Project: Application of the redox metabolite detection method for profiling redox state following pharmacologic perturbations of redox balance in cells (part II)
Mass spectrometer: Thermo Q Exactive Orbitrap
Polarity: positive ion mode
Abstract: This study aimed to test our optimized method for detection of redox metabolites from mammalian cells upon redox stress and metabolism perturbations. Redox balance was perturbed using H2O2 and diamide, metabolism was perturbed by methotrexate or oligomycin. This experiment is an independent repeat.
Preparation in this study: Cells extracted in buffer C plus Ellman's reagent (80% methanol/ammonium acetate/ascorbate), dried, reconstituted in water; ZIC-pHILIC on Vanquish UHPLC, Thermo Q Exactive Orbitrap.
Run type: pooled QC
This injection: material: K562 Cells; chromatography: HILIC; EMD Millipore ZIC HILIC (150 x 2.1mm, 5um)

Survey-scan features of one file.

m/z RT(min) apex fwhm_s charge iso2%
198.097 11.48 4.7e4 22 - -
204.147 11.48 4.6e4 13 - -
158.081 11.48 4.1e4 53 - -
207.174 11.48 4.0e4 31 - -
464.128 11.48 3.7e4 11 - -
205.004 11.48 3.6e4 11 - -
174.040 11.48 3.6e4 24 - -
111.117 11.48 3.4e4 9 - -
218.984 11.51 1.1e5 55 - -
404.025 11.51 9.8e4 20 - -
304.161 11.51 8.8e4 13 - -
382.865 11.51 8.1e4 31 - -
230.964 11.51 7.7e4 20 - -
140.995 11.51 7.3e4 20 - -
357.933 11.51 5.5e4 37 - -
458.847 11.51 5.1e4 33 - -
372.951 11.51 5.0e4 18 - -
147.113 11.51 4.1e4 9 - -
550.216 11.51 4.0e4 26 - -
193.158 11.51 3.9e4 57 - -
188.175 11.55 4.2e5 74 - -
262.906 11.55 2.3e5 48 - -
179.990 11.55 6.6e4 46 - -
372.065 11.55 6.2e4 39 - -
145.170 11.55 5.8e4 48 - -
259.956 11.55 5.7e4 42 - -
300.891 11.55 5.6e4 44 - -
193.143 11.55 5.4e4 116 - -
198.112 11.55 5.2e4 44 - -
121.039 11.55 3.8e4 28 - -
316.960 11.55 3.4e4 15 - -
201.972 11.59 9.3e4 46 - -
220.133 11.59 7.3e4 166 - -
240.924 11.59 4.5e4 35 - -
310.310 11.59 4.4e4 74 - -
164.930 11.62 2.2e5 39 - -
300.983 11.62 6.6e4 50 - -
192.050 11.62 6.0e4 13 - -
159.168 11.62 5.4e4 28 - -
303.920 11.62 5.3e4 33 - -
275.934 11.62 4.9e4 48 - -
222.920 11.62 4.4e4 31 - -
125.096 11.62 4.3e4 92 - -
217.950 11.66 6.5e4 39 - -
297.916 11.66 4.3e4 33 - -
176.923 11.66 3.4e4 35 - -
72.081 11.70 6.7e4 48 - -
177.054 11.70 4.9e4 92 - -
316.187 11.70 4.0e4 37 - -
186.944 11.70 3.5e4 22 - -
201.984 11.73 6.6e4 18 - -
223.954 11.73 6.0e4 35 - -
186.912 11.73 4.6e4 31 - -
284.888 11.73 4.5e4 31 - -
185.117 11.73 3.6e4 18 - -
129.066 11.73 3.4e4 13 - -
205.154 11.77 2.4e5 20 - -
112.112 11.77 1.6e5 31 - -
212.953 11.77 1.0e5 11 - -
100.024 11.77 5.9e4 53 - -
147.162 11.77 5.4e4 31 - -
270.148 11.77 4.9e4 31 - -
190.971 11.77 4.8e4 11 - -
215.223 11.77 4.6e4 22 - -
161.980 11.77 4.4e4 31 - -
238.037 11.77 3.9e4 9 - -
733.103 11.77 3.4e4 13 - -
635.141 11.81 3.3e5 15 1 -
168.989 11.81 1.0e5 13 - -
657.123 11.81 8.6e4 15 - -
150.979 11.81 5.3e4 11 - -
467.996 11.81 4.7e4 15 - -
489.965 11.81 4.4e4 15 - -
454.096 11.84 9.6e4 13 - -
277.102 11.84 7.5e4 13 - -
617.821 11.84 7.2e4 24 - -
220.925 11.84 5.4e4 33 - -
124.041 11.84 5.4e4 11 - -
669.078 11.84 5.1e4 11 - -
212.164 11.84 4.6e4 105 - -
308.081 11.84 4.6e4 10 - -
619.166 11.84 4.5e4 13 - -
198.905 11.84 4.3e4 31 - -
158.165 11.88 4.5e5 46 - -
444.031 11.88 1.9e5 42 - -
128.953 11.88 1.4e5 37 - -
241.154 11.88 1.1e5 542 - -
590.089 11.88 8.7e4 13 - -
130.086 11.88 7.6e4 18 - -
200.184 11.88 6.1e4 194 - -
142.122 11.88 5.0e4 53 - -
205.004 11.88 4.2e4 18 - -
155.118 11.88 4.0e4 11 - -
203.223 11.88 3.9e4 18 - -
153.127 11.88 3.5e4 18 - -
438.378 11.88 3.5e4 15 - -
147.113 11.92 1.2e5 15 - -
184.181 11.92 4.1e4 53 - -
372.100 11.92 3.8e4 11 - -
122.006 11.92 3.6e4 31 - -
617.947 11.95 1.2e5 24 - -
298.186 11.95 1.0e5 11 - -
618.197 11.95 7.1e4 13 - -
285.069 11.95 6.5e4 13 - -
706.224 11.95 5.2e4 18 - -
125.038 11.95 5.0e4 53 - -
128.107 11.95 4.4e4 57 - -
611.183 11.95 4.1e4 39 - -
277.179 11.95 4.0e4 28 - -
576.409 11.95 4.0e4 37 - -
129.102 11.95 3.7e4 11 - -
177.148 11.95 3.6e4 70 - -
532.439 11.95 3.5e4 13 - -
383.399 11.99 1.9e5 164 - -
618.072 11.99 6.9e4 42 - -
271.053 11.99 6.1e4 9 - -
684.200 11.99 4.8e4 76 - -
436.341 11.99 4.0e4 42 - -
280.104 11.99 3.5e4 15 - -
249.071 12.03 1.9e5 13 - -
245.076 12.03 9.4e4 15 - -
212.084 12.03 7.9e4 42 - -
278.202 12.03 7.2e4 405 - -
300.973 12.03 5.6e4 9 - -
153.091 12.03 4.4e4 127 - -
488.357 12.03 4.2e4 77 - -
166.086 12.03 4.1e4 26 - -
253.179 12.03 4.1e4 24 - -
312.227 12.03 4.0e4 9 - -
620.434 12.03 3.7e4 24 - -
332.330 12.03 3.7e4 28 - -
263.087 12.06 2.6e5 15 - -
164.920 12.06 1.6e5 24 - -
212.105 12.06 8.6e4 15 - -
224.979 12.06 7.5e4 17 - -
164.128 12.06 6.8e4 24 - -
172.097 12.06 6.2e4 120 - -
198.943 12.06 4.9e4 13 - -
117.091 12.06 4.8e4 85 - -
253.102 12.06 4.4e4 15 - -
664.459 12.06 4.3e4 13 - -
277.031 12.06 4.0e4 20 - -
354.025 12.06 3.6e4 15 - -
183.101 12.06 3.6e4 50 - -
262.887 12.10 3.4e5 15 - -
259.021 12.10 1.2e5 28 - -
382.836 12.10 9.9e4 13 - -
244.023 12.10 9.0e4 13 - -
240.905 12.10 8.9e4 9 - -
299.013 12.10 6.6e4 22 - -
724.872 12.10 6.6e4 17 - -
627.938 12.10 5.3e4 13 - -
648.884 12.10 5.1e4 11 - -
297.897 12.10 5.1e4 9 - -
470.880 12.10 4.6e4 9 - -
123.091 12.10 4.6e4 33 - -
127.075 12.10 3.9e4 37 - -
177.948 12.10 3.8e4 11 - -
278.861 12.10 3.8e4 13 - -
621.937 12.13 2.5e5 13 1 23
310.008 12.13 2.0e5 13 - -
202.997 12.13 1.3e5 17 - -
292.981 12.13 1.3e5 13 - -
314.963 12.13 1.2e5 13 - -
210.061 12.13 1.1e5 13 - -
137.983 12.13 1.0e5 11 - -
218.974 12.13 8.3e4 17 - -
257.932 12.13 8.0e4 9 - -
746.847 12.13 7.7e4 15 - -
292.941 12.13 5.9e4 11 - -
260.000 12.13 5.5e4 15 - -
209.153 12.13 5.4e4 197 - -
150.026 12.13 5.3e4 177 - -
522.921 12.13 4.9e4 13 - -
176.961 12.13 4.6e4 20 - -
226.159 12.13 4.4e4 26 - -
768.825 12.13 4.4e4 13 - -
176.994 12.13 4.2e4 9 - -
174.039 12.13 4.0e4 20 - -
192.050 12.13 4.0e4 24 - -
627.902 12.13 4.0e4 26 - -
620.896 12.13 3.8e4 17 - -
228.122 12.13 3.4e4 15 - -
523.971 12.17 2.7e5 20 1 -
604.921 12.17 2.0e5 26 1 -
244.190 12.17 1.1e5 266 - -
213.094 12.17 8.7e4 22 - -
528.941 12.17 7.7e4 33 - -
167.106 12.17 6.8e4 39 - -
285.183 12.17 5.5e4 28 - -
642.871 12.17 5.3e4 9 - -
113.107 12.17 4.6e4 74 - -
709.646 12.17 4.6e4 9 - -
215.094 12.17 4.5e4 28 - -
540.932 12.17 4.3e4 11 - -
374.941 12.17 4.3e4 11 - -
372.065 12.17 4.2e4 11 - -
230.174 12.17 4.2e4 31 - -
333.085 12.17 4.2e4 11 - -
277.179 12.17 3.8e4 11 - -
200.164 12.17 3.5e4 39 - -
547.971 12.21 4.5e5 20 1 16
524.955 12.21 2.3e5 24 1 -
528.923 12.21 2.3e5 26 - -
340.267 12.21 2.0e5 170 - -
626.901 12.21 1.4e5 28 - -
563.948 12.21 9.4e4 24 - -
262.050 12.21 9.1e4 22 - -
238.092 12.21 8.8e4 11 - -
358.233 12.21 8.5e4 35 - -
405.009 12.21 5.9e4 26 - -
258.109 12.21 4.7e4 20 - -
474.378 12.21 4.3e4 22 - -
127.039 12.21 4.2e4 37 - -
364.202 12.21 3.8e4 9 - -
304.175 12.21 3.7e4 41 - -
499.002 12.21 3.7e4 15 - -
297.241 12.21 3.6e4 9 - -
372.100 12.21 3.5e4 13 - -
215.016 12.24 2.3e5 22 - -
183.078 12.24 9.4e4 533 - -
297.056 12.24 8.7e4 26 - -
422.035 12.24 5.8e4 17 - -
243.026 12.24 5.5e4 28 - -
177.113 12.24 5.3e4 166 - -
482.933 12.24 4.8e4 20 - -
530.924 12.24 4.6e4 17 - -
144.138 12.24 4.2e4 44 - -
664.460 12.24 4.1e4 17 - -
207.159 12.24 3.9e4 50 - -
153.127 12.24 3.9e4 11 - -
702.895 12.24 3.8e4 17 - -
436.341 12.24 3.6e4 9 - -
283.174 12.24 3.5e4 11 - -
415.210 12.24 3.5e4 35 - -
124.040 12.24 3.5e4 15 - -
529.927 12.28 6.1e4 24 - -
648.881 12.28 5.6e4 13 - -
274.040 12.28 4.2e4 17 - -
341.002 12.35 3.3e5 39 - -
606.084 12.35 1.5e5 15 - -
256.030 12.35 1.1e5 28 - -
447.346 12.35 5.7e4 61 - -
362.984 12.39 2.8e5 41 - -
384.966 12.39 1.5e5 39 - -
236.998 12.39 6.9e4 54 - -
828.589 12.39 6.7e4 9 - -
218.984 12.39 6.6e4 28 - -
201.972 12.39 5.3e4 22 - -
278.011 12.39 4.8e4 24 - -
628.065 12.39 4.3e4 9 - -
215.157 12.39 3.8e4 26 - -
710.220 12.43 2.2e5 76 - -
621.317 12.43 2.0e5 37 - -
191.139 12.43 5.8e4 20 - -
141.091 12.43 5.4e4 218 - -
611.183 12.43 4.7e4 44 - -
162.929 12.43 4.0e4 15 - -
827.755 12.43 3.7e4 11 - -
164.930 12.46 1.2e5 24 - -
177.957 12.46 4.0e4 20 - -
124.041 12.46 3.8e4 20 - -
323.995 12.46 3.6e4 33 - -
522.987 12.46 3.5e4 15 - -
505.959 12.50 4.4e5 24 1 -
369.249 12.50 2.8e5 24 1 -
128.953 12.50 1.6e5 24 - -
603.938 12.50 7.7e4 22 - -
344.184 12.50 6.9e4 17 - -
306.092 12.50 6.6e4 13 - -
185.128 12.50 6.4e4 24 - -
217.950 12.50 4.8e4 22 - -
384.402 12.50 4.4e4 15 - -
223.063 12.50 4.1e4 26 - -
183.101 12.50 4.0e4 20 - -
179.990 12.50 4.0e4 24 - -
153.050 12.50 3.6e4 15 - -
709.933 12.53 3.7e5 59 - -
527.940 12.53 1.1e5 33 - -
70.065 12.53 1.0e5 22 - -
177.061 12.53 6.6e4 15 - -
100.024 12.53 5.9e4 22 - -
157.122 12.53 4.2e4 37 - -
521.938 12.53 3.5e4 20 - -
207.174 12.53 3.4e4 33 - -
621.568 12.57 1.8e5 26 - -
710.363 12.57 1.5e5 61 - -
155.079 12.57 1.1e5 20 - -
621.818 12.57 5.9e4 11 - -
177.091 12.57 4.8e4 24 - -
546.987 12.57 4.3e4 13 - -
365.206 12.57 4.1e4 65 - -
145.170 12.57 4.0e4 31 - -
153.127 12.57 3.6e4 17 - -
124.041 12.57 3.5e4 20 - -
710.076 12.61 2.8e5 81 - -
621.192 12.61 1.8e5 28 - -
709.647 12.61 1.3e5 33 - -
146.171 12.61 5.1e4 15 - -
828.588 12.61 4.5e4 9 - -
157.170 12.61 4.2e4 50 - -
89.107 12.61 4.1e4 90 - -
184.181 12.61 3.6e4 17 - -
357.249 12.64 1.6e5 20 - -
828.256 12.64 1.6e5 17 - -
424.101 12.64 1.5e5 13 - -
828.088 12.64 1.5e5 33 - -
102.055 12.64 6.8e4 39 - -
157.080 12.64 4.2e4 15 - -
174.992 12.64 3.5e4 17 - -
112.050 12.64 3.4e4 20 - -
709.790 12.68 2.4e5 72 - -
710.506 12.68 1.0e5 22 - -
621.066 12.68 7.2e4 11 - -
399.144 12.68 7.1e4 46 - -
176.139 12.68 4.3e4 13 - -
403.998 12.68 3.8e4 11 - -
101.060 12.68 3.7e4 15 - -
176.961 12.68 3.7e4 13 - -
353.002 12.68 3.6e4 13 - -
142.948 12.72 4.0e5 105 - -
189.134 12.72 1.3e5 22 - -
262.906 12.72 9.2e4 79 - -
562.905 12.72 8.9e4 22 - -
406.948 12.72 5.9e4 35 - -
142.122 12.72 4.1e4 39 - -
120.065 12.72 4.0e4 22 - -
345.049 12.75 2.1e5 22 1 -
621.442 12.75 1.8e5 44 - -
363.923 12.75 1.8e5 28 - -
442.958 12.75 1.6e5 17 - -
360.973 12.75 1.6e5 22 - -
988.583 12.75 1.4e5 13 - -
296.984 12.75 1.2e5 22 - -
827.921 12.75 1.2e5 35 2 -
663.921 12.75 1.2e5 17 1 32
477.968 12.75 1.0e5 15 - -
316.187 12.75 1.0e5 26 - -
679.898 12.75 1.0e5 15 - -
181.990 12.75 7.9e4 22 - -
206.055 12.75 7.8e4 20 - -
284.991 12.75 7.0e4 17 - -
476.934 12.75 6.4e4 15 - -
465.943 12.75 5.9e4 17 - -
300.201 12.75 5.0e4 20 - -
250.188 12.75 4.4e4 68 - -
461.990 12.75 4.3e4 11 - -
203.052 12.75 4.2e4 13 - -
166.086 12.75 4.1e4 24 - -
440.267 12.75 3.9e4 24 - -
180.086 12.75 3.8e4 37 - -
304.023 12.79 3.6e5 20 1 17
320.000 12.79 2.8e5 22 - -
483.972 12.79 2.8e5 17 - -
144.102 12.79 1.9e5 24 - -
278.974 12.79 1.8e5 22 - -
322.033 12.79 1.6e5 20 - -
499.950 12.79 1.4e5 20 - -
382.955 12.79 1.3e5 28 - -
458.922 12.79 8.4e4 17 - -
259.938 12.79 7.5e4 17 - -
402.000 12.79 7.1e4 17 - -
281.007 12.79 6.2e4 22 - -
193.094 12.79 5.8e4 28 - -
827.753 12.79 5.5e4 20 - -
485.968 12.79 5.4e4 15 - -
435.978 12.79 4.4e4 15 - -
657.903 12.79 3.6e4 9 - -
464.940 12.82 2.7e5 22 - -
376.950 12.82 1.2e5 22 - -
240.142 12.82 1.2e5 542 - -
261.120 12.82 1.1e5 28 - -
398.933 12.82 7.5e4 26 - -
578.882 12.82 6.8e4 20 - -
460.957 12.82 6.2e4 13 - -
237.017 12.82 5.9e4 20 - -
884.892 12.82 4.8e4 11 - -
262.996 12.82 4.4e4 11 - -
361.975 12.82 3.9e4 11 - -
375.916 12.82 3.7e4 17 - -
130.086 12.86 1.2e5 15 - -
933.721 12.86 1.2e5 9 - -
250.050 12.86 1.0e5 26 - -
243.157 12.86 6.0e4 24 - -
357.906 12.86 5.2e4 22 - -
359.939 12.86 5.0e4 22 - -
828.589 12.86 4.9e4 9 - -
287.221 12.86 4.9e4 92 - -
212.105 12.86 4.5e4 11 - -
125.037 12.86 4.3e4 52 - -
584.899 12.86 3.9e4 13 - -
212.164 12.86 3.8e4 17 - -
302.989 12.90 1.8e5 30 - -
160.075 12.90 1.1e5 59 - -
933.607 12.90 1.1e5 13 - -
277.940 12.90 4.1e4 24 - -
198.112 12.90 3.7e4 9 - -
175.144 12.93 6.5e4 20 - -
318.966 12.97 8.8e4 35 - -
301.955 12.97 7.3e4 17 - -
